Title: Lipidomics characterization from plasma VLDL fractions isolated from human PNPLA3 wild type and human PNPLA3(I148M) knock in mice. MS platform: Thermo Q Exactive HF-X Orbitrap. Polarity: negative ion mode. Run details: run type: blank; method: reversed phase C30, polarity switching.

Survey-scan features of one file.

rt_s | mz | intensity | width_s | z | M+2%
106 | 249.006 | 2.2e5 | 7 | - | -
106 | 248.949 | 1.8e5 | 8 | - | -
106 | 1933.926 | 9.2e4 | 7 | - | -
107 | 426.886 | 2.4e5 | 85 | - | -
107 | 446.768 | 2.3e5 | 11 | - | -
107 | 456.798 | 1.2e5 | 17 | - | -
107 | 347.876 | 2.8e5 | 139 | - | -
107 | 448.766 | 1.6e5 | 7 | - | -
107 | 444.771 | 1.6e5 | 24 | - | -
107 | 1567.968 | 1.0e5 | 17 | - | -
107 | 1667.958 | 8.4e4 | 20 | - | -
109 | 224.854 | 1.2e5 | 31 | - | -
109 | 241.120 | 1.0e5 | 6 | - | -
112 | 248.941 | 2.4e5 | 5 | - | -
112 | 233.154 | 8.8e4 | 53 | - | -
112 | 1505.942 | 8.8e4 | 27 | - | -
112 | 239.129 | 8.7e4 | 12 | - | -
113 | 1966.922 | 8.8e4 | 10 | - | -
115 | 550.945 | 8.2e4 | 12 | - | -
116 | 359.903 | 1.0e5 | 48 | - | -
117 | 249.006 | 2.6e5 | 6 | - | -
117 | 248.945 | 2.5e5 | 5 | - | -
117 | 249.220 | 1.4e5 | 33 | - | -
118 | 313.915 | 8.2e4 | 4 | - | -
119 | 285.909 | 1.0e5 | 94 | - | -
120 | 236.105 | 1.7e5 | 6 | - | -
122 | 248.938 | 2.1e5 | 14 | - | -
123 | 210.898 | 9.2e4 | 75 | - | -
124 | 283.192 | 1.0e5 | 12 | - | -
124 | 226.966 | 9.3e4 | 16 | - | -
125 | 357.905 | 2.5e5 | 142 | - | -
125 | 227.906 | 2.3e5 | 121 | - | -
125 | 249.006 | 2.2e5 | 4 | - | -
125 | 481.924 | 1.4e5 | 30 | - | -
125 | 561.878 | 1.4e5 | 11 | - | -
125 | 1933.926 | 1.0e5 | 20 | - | -
125 | 346.996 | 8.6e4 | 20 | - | -
125 | 250.160 | 8.4e4 | 24 | - | -
127 | 435.805 | 1.0e5 | 57 | - | -
128 | 249.002 | 2.3e5 | 16 | - | -
128 | 249.174 | 1.0e5 | 13 | - | -
130 | 1866.940 | 2.4e5 | 4 | - | -
130 | 214.879 | 1.8e5 | 18 | - | -
130 | 1734.945 | 1.2e5 | 20 | - | -
130 | 1505.941 | 1.2e5 | 12 | - | -
130 | 313.072 | 1.1e5 | 8 | - | -
131 | 392.820 | 1.9e5 | 69 | - | -
131 | 245.989 | 9.1e4 | 105 | - | -
131 | 312.921 | 8.3e4 | 22 | - | -
133 | 275.100 | 8.4e4 | 18 | - | -
136 | 227.793 | 1.0e5 | 25 | - | -
136 | 232.764 | 9.2e4 | 23 | - | -
137 | 454.800 | 1.2e5 | 72 | - | -
137 | 440.806 | 8.5e4 | 10 | - | -
138 | 248.945 | 2.2e5 | 10 | - | -
138 | 249.007 | 2.0e5 | 5 | - | -
138 | 326.188 | 8.8e4 | 18 | - | -
140 | 224.857 | 1.2e5 | 21 | - | -
141 | 248.940 | 2.1e5 | 8 | - | -
142 | 656.823 | 9.1e4 | 21 | - | -
144 | 1005.975 | 8.3e4 | 4 | - | -
145 | 248.731 | 2.5e5 | 12 | - | -
146 | 249.213 | 1.3e5 | 29 | - | -
146 | 1667.957 | 1.1e5 | 10 | - | -
146 | 1734.944 | 8.9e4 | 14 | - | -
146 | 384.936 | 8.3e4 | 54 | - | -
147 | 236.105 | 1.8e5 | 8 | - | -
147 | 249.173 | 9.1e4 | 15 | - | -
147 | 235.919 | 8.3e4 | 19 | - | -
149 | 312.921 | 8.3e4 | 12 | - | -
150 | 346.996 | 8.8e4 | 14 | - | -
151 | 485.140 | 9.6e4 | 7 | - | -
154 | 249.014 | 8.9e4 | 5 | - | -
156 | 248.945 | 2.2e5 | 8 | - | -
159 | 249.002 | 2.3e5 | 4 | - | -
160 | 248.940 | 2.4e5 | 4 | - | -
162 | 224.856 | 1.3e5 | 12 | - | -
163 | 331.973 | 8.6e4 | 12 | - | -
163 | 248.949 | 2.1e5 | 36 | - | -
163 | 472.936 | 8.6e4 | 14 | - | -
164 | 644.961 | 1.2e5 | 70 | - | -
164 | 454.800 | 9.2e4 | 62 | - | -
164 | 1065.998 | 8.8e4 | 10 | - | -
164 | 448.766 | 8.3e4 | 28 | - | -
165 | 1305.954 | 2.4e5 | 5 | - | -
165 | 1933.930 | 1.2e5 | 9 | - | -
168 | 316.948 | 1.4e5 | 22 | - | -
169 | 514.922 | 8.4e4 | 67 | - | -
171 | 1567.964 | 9.6e4 | 43 | - | -
172 | 339.200 | 1.5e5 | 29 | - | -
173 | 1205.961 | 2.9e5 | 12 | - | -
173 | 1105.970 | 2.6e5 | 4 | - | -
173 | 1433.963 | 2.4e5 | 18 | - | -
173 | 249.006 | 2.3e5 | 17 | - | -
173 | 1933.930 | 1.3e5 | 11 | - | -
173 | 1005.975 | 1.2e5 | 19 | - | -
173 | 534.932 | 9.9e4 | 6 | - | -
173 | 248.828 | 8.7e4 | 28 | - | -
174 | 401.088 | 2.6e5 | 6 | - | -
174 | 313.072 | 8.7e4 | 7 | - | -
177 | 248.945 | 2.4e5 | 29 | - | -
177 | 435.805 | 8.4e4 | 13 | - | -
179 | 285.909 | 9.4e4 | 23 | - | -
179 | 640.811 | 8.5e4 | 21 | - | -
179 | 1667.958 | 8.5e4 | 12 | - | -
180 | 1965.919 | 2.2e5 | 6 | - | -
180 | 1866.938 | 2.0e5 | 13 | - | -
181 | 248.827 | 8.8e4 | 19 | - | -
181 | 492.856 | 8.2e4 | 37 | - | -
182 | 534.931 | 1.1e5 | 41 | - | -
182 | 248.937 | 1.0e5 | 10 | - | -
183 | 265.148 | 9.9e4 | 47 | - | -
189 | 250.981 | 1.0e5 | 27 | - | -
189 | 248.829 | 8.6e4 | 20 | - | -
190 | 242.176 | 9.4e4 | 18 | - | -
194 | 248.941 | 2.5e5 | 15 | - | -
194 | 401.088 | 2.1e5 | 6 | - | -
194 | 1734.947 | 1.4e5 | 7 | - | -
194 | 249.213 | 1.3e5 | 49 | - | -
194 | 313.072 | 1.1e5 | 14 | - | -
194 | 1505.940 | 9.9e4 | 21 | - | -
194 | 456.898 | 9.7e4 | 25 | - | -
195 | 224.857 | 1.3e5 | 39 | - | -
195 | 610.843 | 9.3e4 | 46 | - | -
196 | 249.220 | 1.2e5 | 36 | - | -
196 | 446.906 | 8.4e4 | 14 | - | -
197 | 466.945 | 1.0e5 | 34 | - | -
197 | 245.989 | 9.3e4 | 46 | - | -
197 | 435.805 | 8.3e4 | 12 | - | -
199 | 248.949 | 2.4e5 | 15 | - | -
202 | 204.956 | 9.2e4 | 69 | - | -
202 | 448.766 | 8.7e4 | 12 | - | -
202 | 506.872 | 8.3e4 | 24 | - | -
203 | 312.919 | 2.0e5 | 7 | - | -
205 | 540.924 | 8.2e4 | 113 | - | -
206 | 384.936 | 8.3e4 | 15 | - | -
210 | 1005.976 | 1.2e5 | 11 | - | -
210 | 1505.940 | 9.3e4 | 12 | - | -
210 | 239.129 | 8.3e4 | 48 | - | -
211 | 642.807 | 8.3e4 | 14 | - | -
212 | 209.045 | 2.7e5 | 4 | - | -
212 | 313.072 | 1.3e5 | 3 | - | -
212 | 505.115 | 1.3e5 | 4 | - | -
212 | 249.118 | 9.0e4 | 59 | - | -
212 | 576.882 | 8.4e4 | 16 | - | -
213 | 1734.947 | 9.4e4 | 8 | - | -
215 | 314.022 | 9.4e4 | 37 | - | -
218 | 249.213 | 1.4e5 | 27 | - | -
220 | 390.822 | 1.4e5 | 29 | - | -
220 | 514.922 | 1.0e5 | 23 | - | -
220 | 247.795 | 9.0e4 | 28 | - | -
220 | 594.964 | 8.8e4 | 11 | - | -
221 | 350.270 | 2.4e5 | 8 | - | -
222 | 228.070 | 8.9e4 | 44 | - | -
225 | 362.876 | 9.0e4 | 33 | - | -
227 | 1965.924 | 2.8e5 | 11 | 1 | -
227 | 446.768 | 2.2e5 | 11 | - | -
227 | 349.874 | 2.1e5 | 7 | - | -
227 | 444.771 | 1.8e5 | 5 | - | -
227 | 328.893 | 1.7e5 | 4 | - | -
227 | 448.766 | 1.0e5 | 12 | - | -
228 | 248.949 | 2.5e5 | 52 | - | -
228 | 224.858 | 1.2e5 | 5 | - | -
229 | 224.855 | 1.6e5 | 13 | - | -
229 | 446.907 | 8.9e4 | 11 | - | -
229 | 634.882 | 8.3e4 | 11 | - | -
230 | 1005.974 | 1.1e5 | 9 | - | -
230 | 505.114 | 9.5e4 | 4 | - | -
231 | 401.088 | 2.3e5 | 7 | - | -
231 | 248.830 | 8.8e4 | 7 | - | -
232 | 1505.942 | 1.0e5 | 12 | - | -
233 | 1305.954 | 2.8e5 | 20 | - | -
233 | 1405.948 | 2.0e5 | 12 | - | -
237 | 233.154 | 8.4e4 | 24 | - | -
237 | 248.937 | 1.2e5 | 9 | - | -
238 | 1534.960 | 1.4e5 | 26 | - | -
238 | 249.964 | 8.8e4 | 11 | - | -
239 | 314.022 | 8.3e4 | 15 | - | -
239 | 448.767 | 8.2e4 | 6 | - | -
240 | 203.060 | 8.5e4 | 13 | - | -
240 | 248.827 | 8.3e4 | 13 | - | -
241 | 248.945 | 2.7e5 | 7 | - | -
241 | 1205.962 | 2.5e5 | 7 | - | -
241 | 1933.925 | 1.1e5 | 22 | - | -
242 | 313.072 | 1.0e5 | 5 | - | -
242 | 285.909 | 1.0e5 | 30 | - | -
242 | 505.115 | 8.5e4 | 4 | - | -
242 | 492.856 | 8.3e4 | 22 | - | -
244 | 242.176 | 1.1e5 | 23 | - | -
245 | 261.120 | 9.1e4 | 89 | - | -
246 | 274.914 | 8.5e4 | 12 | - | -
247 | 1667.958 | 1.4e5 | 25 | - | -
247 | 1065.995 | 1.3e5 | 34 | - | -
247 | 1634.951 | 1.2e5 | 35 | - | -
247 | 359.903 | 8.7e4 | 14 | - | -
251 | 249.212 | 1.2e5 | 6 | - | -
253 | 356.914 | 8.5e4 | 25 | - | -
253 | 486.952 | 8.2e4 | 41 | - | -
254 | 203.060 | 9.2e4 | 10 | - | -
255 | 1567.966 | 9.1e4 | 40 | - | -
256 | 249.220 | 1.2e5 | 25 | - | -
256 | 508.893 | 9.8e4 | 12 | - | -
257 | 658.820 | 8.3e4 | 22 | - | -
258 | 1505.940 | 1.2e5 | 10 | - | -
258 | 1734.946 | 9.4e4 | 9 | - | -
258 | 249.964 | 8.9e4 | 16 | - | -
258 | 335.052 | 8.6e4 | 48 | - | -
260 | 338.271 | 2.7e5 | 6 | - | -
260 | 248.829 | 9.5e4 | 19 | - | -
260 | 556.871 | 9.0e4 | 14 | - | -
263 | 304.914 | 9.5e4 | 14 | - | -
264 | 624.859 | 1.2e5 | 13 | - | -
265 | 245.989 | 9.6e4 | 18 | - | -
271 | 228.070 | 8.4e4 | 11 | - | -
273 | 235.919 | 9.0e4 | 44 | - | -
274 | 335.052 | 9.9e4 | 13 | - | -
274 | 242.177 | 9.1e4 | 7 | - | -
275 | 248.776 | 1.2e5 | 12 | - | -
275 | 1734.946 | 1.1e5 | 18 | - | -
275 | 586.838 | 1.1e5 | 8 | - | -
275 | 265.148 | 8.9e4 | 19 | - | -
276 | 326.270 | 1.4e5 | 12 | - | -
276 | 249.174 | 1.0e5 | 20 | - | -
276 | 248.829 | 9.4e4 | 12 | - | -
276 | 602.854 | 8.8e4 | 35 | - | -
277 | 1667.958 | 9.9e4 | 7 | - | -
278 | 438.808 | 1.7e5 | 10 | - | -
278 | 249.010 | 1.5e5 | 4 | - | -
278 | 1065.995 | 9.9e4 | 12 | - | -
279 | 1105.969 | 1.9e5 | 4 | - | -
279 | 250.160 | 1.1e5 | 6 | - | -
279 | 486.953 | 9.3e4 | 27 | - | -
280 | 281.084 | 1.0e5 | 23 | - | -
280 | 275.100 | 1.0e5 | 137 | - | -
281 | 1933.930 | 1.0e5 | 9 | - | -
284 | 576.882 | 9.2e4 | 60 | - | -
284 | 371.119 | 9.0e4 | 18 | - | -
285 | 446.768 | 1.1e5 | 30 | - | -
285 | 1534.959 | 1.0e5 | 17 | - | -
285 | 249.117 | 9.0e4 | 6 | - | -
286 | 328.893 | 2.2e5 | 5 | - | -
286 | 375.006 | 2.0e5 | 5 | - | -
287 | 249.220 | 1.3e5 | 27 | - | -
289 | 506.872 | 1.1e5 | 66 | - | -
290 | 582.909 | 1.2e5 | 68 | - | -
290 | 1667.959 | 9.1e4 | 4 | - | -
290 | 229.051 | 8.5e4 | 10 | - | -
291 | 652.829 | 1.5e5 | 15 | - | -
291 | 602.854 | 1.1e5 | 15 | - | -
291 | 556.872 | 1.1e5 | 51 | - | -
291 | 590.898 | 8.7e4 | 13 | - | -
291 | 335.052 | 8.6e4 | 10 | - | -
292 | 249.120 | 8.8e4 | 22 | - | -
292 | 248.932 | 8.7e4 | 6 | - | -
292 | 484.955 | 1.8e5 | 15 | - | -
292 | 1634.953 | 1.5e5 | 27 | - | -
292 | 250.981 | 1.1e5 | 70 | - | -
292 | 356.914 | 9.8e4 | 23 | - | -
292 | 346.996 | 8.3e4 | 12 | - | -
293 | 250.160 | 8.8e4 | 14 | - | -
294 | 224.857 | 1.3e5 | 11 | - | -
294 | 514.922 | 1.1e5 | 83 | - | -
294 | 359.903 | 8.9e4 | 20 | - | -
295 | 494.853 | 8.8e4 | 28 | - | -
297 | 212.979 | 1.1e5 | 43 | - | -
297 | 636.878 | 8.2e4 | 14 | - | -
300 | 401.088 | 2.6e5 | 7 | - | -
300 | 209.045 | 2.6e5 | 5 | - | -
300 | 335.052 | 8.2e4 | 5 | - | -
300 | 1105.968 | 2.1e5 | 7 | - | -
300 | 224.853 | 1.4e5 | 5 | - | -
300 | 313.072 | 1.4e5 | 6 | - | -
300 | 1933.929 | 1.4e5 | 12 | - | -
300 | 1065.996 | 1.2e5 | 37 | - | -
300 | 316.948 | 1.1e5 | 32 | - | -
300 | 505.115 | 1.1e5 | 5 | - | -
301 | 356.888 | 9.8e4 | 21 | - | -
301 | 1166.994 | 8.5e4 | 12 | - | -
302 | 446.906 | 8.3e4 | 11 | - | -
304 | 1467.975 | 8.4e4 | 27 | - | -
306 | 328.893 | 2.6e5 | 4 | - | -
307 | 224.856 | 1.4e5 | 8 | - | -
307 | 335.993 | 9.4e4 | 41 | - | -
308 | 236.930 | 1.5e5 | 44 | - | -
308 | 249.008 | 2.5e5 | 13 | - | -
308 | 265.148 | 8.3e4 | 9 | - | -
308 | 226.965 | 8.3e4 | 4 | - | -
309 | 250.160 | 8.4e4 | 13 | - | -
310 | 576.883 | 1.0e5 | 51 | - | -
310 | 460.892 | 8.3e4 | 17 | - | -
311 | 632.883 | 8.8e4 | 24 | - | -
311 | 542.853 | 8.3e4 | 48 | - | -
312 | 248.776 | 1.2e5 | 9 | - | -
312 | 1434.966 | 9.0e4 | 14 | - | -
313 | 248.731 | 2.7e5 | 8 | - | -
313 | 249.220 | 1.5e5 | 19 | - | -
313 | 522.910 | 9.3e4 | 52 | - | -
313 | 376.068 | 8.6e4 | 8 | - | -
314 | 248.827 | 1.1e5 | 10 | - | -
314 | 644.961 | 1.0e5 | 6 | - | -
314 | 644.805 | 8.5e4 | 16 | - | -
315 | 590.898 | 1.2e5 | 30 | - | -
315 | 204.956 | 9.5e4 | 28 | - | -
315 | 281.084 | 8.9e4 | 8 | - | -
315 | 249.174 | 9.3e4 | 9 | - | -
315 | 638.813 | 8.5e4 | 54 | - | -
316 | 1333.970 | 2.2e5 | 15 | - | -
316 | 1933.927 | 1.4e5 | 15 | - | -
316 | 1534.961 | 1.3e5 | 15 | - | -
316 | 1467.974 | 1.0e5 | 18 | - | -
316 | 616.870 | 9.8e4 | 39 | - | -
317 | 380.931 | 1.1e5 | 69 | - | -
317 | 508.893 | 9.1e4 | 52 | - | -
317 | 573.891 | 8.9e4 | 26 | - | -
321 | 209.045 | 1.8e5 | 4 | - | -
321 | 505.115 | 1.2e5 | 4 | - | -
321 | 316.949 | 1.1e5 | 14 | - | -
321 | 230.956 | 1.1e5 | 15 | - | -
321 | 226.966 | 1.1e5 | 20 | - | -
321 | 285.909 | 1.1e5 | 8 | - | -
322 | 222.878 | 8.4e4 | 15 | - | -
323 | 245.989 | 1.1e5 | 46 | - | -
323 | 249.023 | 1.1e5 | 20 | - | -
323 | 224.857 | 1.6e5 | 20 | - | -
324 | 494.853 | 8.4e4 | 30 | - | -
326 | 540.924 | 1.1e5 | 75 | - | -
326 | 1767.953 | 8.6e4 | 12 | - | -
328 | 328.893 | 1.8e5 | 4 | - | -
328 | 375.006 | 1.3e5 | 9 | - | -
329 | 335.993 | 1.1e5 | 12 | - | -
331 | 401.088 | 2.3e5 | 6 | - | -
331 | 249.009 | 1.3e5 | 18 | - | -
332 | 1405.948 | 2.7e5 | 12 | - | -
332 | 636.878 | 9.4e4 | 18 | - | -
333 | 1965.918 | 2.9e5 | 9 | - | -
334 | 226.801 | 1.2e5 | 25 | - | -
334 | 616.870 | 1.2e5 | 20 | - | -
335 | 1105.970 | 2.2e5 | 9 | - | -
335 | 1767.953 | 1.1e5 | 4 | - | -
335 | 235.919 | 8.8e4 | 43 | - | -
335 | 1206.963 | 8.8e4 | 5 | - | -
337 | 1966.926 | 1.6e5 | 27 | - | -
337 | 1306.959 | 1.1e5 | 8 | - | -
337 | 247.105 | 9.6e4 | 52 | - | -
338 | 224.853 | 1.6e5 | 24 | - | -
338 | 335.052 | 8.4e4 | 24 | - | -
339 | 242.177 | 9.3e4 | 46 | - | -
340 | 209.045 | 2.8e5 | 4 | - | -
340 | 401.088 | 2.6e5 | 4 | - | -
340 | 313.072 | 1.8e5 | 9 | - | -
340 | 249.220 | 1.8e5 | 21 | - | -
340 | 236.929 | 1.3e5 | 7 | - | -
340 | 644.962 | 1.1e5 | 22 | - | -
340 | 1005.976 | 1.0e5 | 12 | - | -
341 | 249.023 | 1.8e5 | 30 | - | -
342 | 248.775 | 1.4e5 | 8 | - | -
342 | 249.175 | 1.2e5 | 12 | - | -
342 | 621.868 | 1.1e5 | 12 | - | -
342 | 356.888 | 9.7e4 | 62 | - | -
342 | 644.805 | 8.6e4 | 18 | - | -
343 | 356.914 | 8.7e4 | 47 | - | -
344 | 304.914 | 8.5e4 | 20 | - | -
347 | 224.894 | 9.0e4 | 15 | - | -
347 | 522.910 | 8.9e4 | 22 | - | -
350 | 250.160 | 1.1e5 | 37 | - | -
350 | 634.881 | 9.2e4 | 65 | - | -
352 | 248.775 | 1.0e5 | 5 | - | -
353 | 1105.970 | 2.4e5 | 4 | - | -
353 | 1567.970 | 1.7e5 | 3 | - | -
353 | 1505.943 | 1.6e5 | 4 | - | -
354 | 247.796 | 9.3e4 | 36 | - | -
354 | 542.854 | 9.0e4 | 31 | - | -
355 | 616.870 | 9.2e4 | 12 | - | -
356 | 348.883 | 8.3e4 | 6 | - | -
358 | 204.956 | 9.3e4 | 22 | - | -
358 | 571.894 | 8.7e4 | 9 | - | -
359 | 285.909 | 9.3e4 | 11 | - | -
359 | 230.956 | 8.3e4 | 12 | - | -
361 | 482.958 | 1.9e5 | 107 | - | -
361 | 638.813 | 1.1e5 | 26 | - | -
361 | 508.893 | 1.1e5 | 41 | - | -
361 | 588.836 | 1.1e5 | 106 | - | -
361 | 229.050 | 8.7e4 | 14 | - | -
363 | 249.002 | 2.9e5 | 9 | - | -
363 | 249.010 | 1.6e5 | 10 | - | -
363 | 248.827 | 9.9e4 | 11 | - | -
364 | 236.105 | 8.8e4 | 18 | - | -
364 | 226.966 | 9.0e4 | 28 | - | -
365 | 224.856 | 1.5e5 | 29 | - | -
365 | 249.118 | 9.3e4 | 26 | - | -
365 | 235.919 | 9.3e4 | 18 | - | -
365 | 391.038 | 9.3e4 | 6 | - | -
367 | 362.876 | 9.9e4 | 88 | - | -
367 | 313.023 | 8.4e4 | 8 | - | -
369 | 248.829 | 1.0e5 | 59 | - | -
370 | 224.853 | 1.4e5 | 7 | - | -
371 | 239.129 | 9.2e4 | 11 | - | -
372 | 248.731 | 2.5e5 | 12 | - | -
372 | 249.220 | 1.5e5 | 12 | - | -
372 | 249.174 | 1.0e5 | 6 | - | -
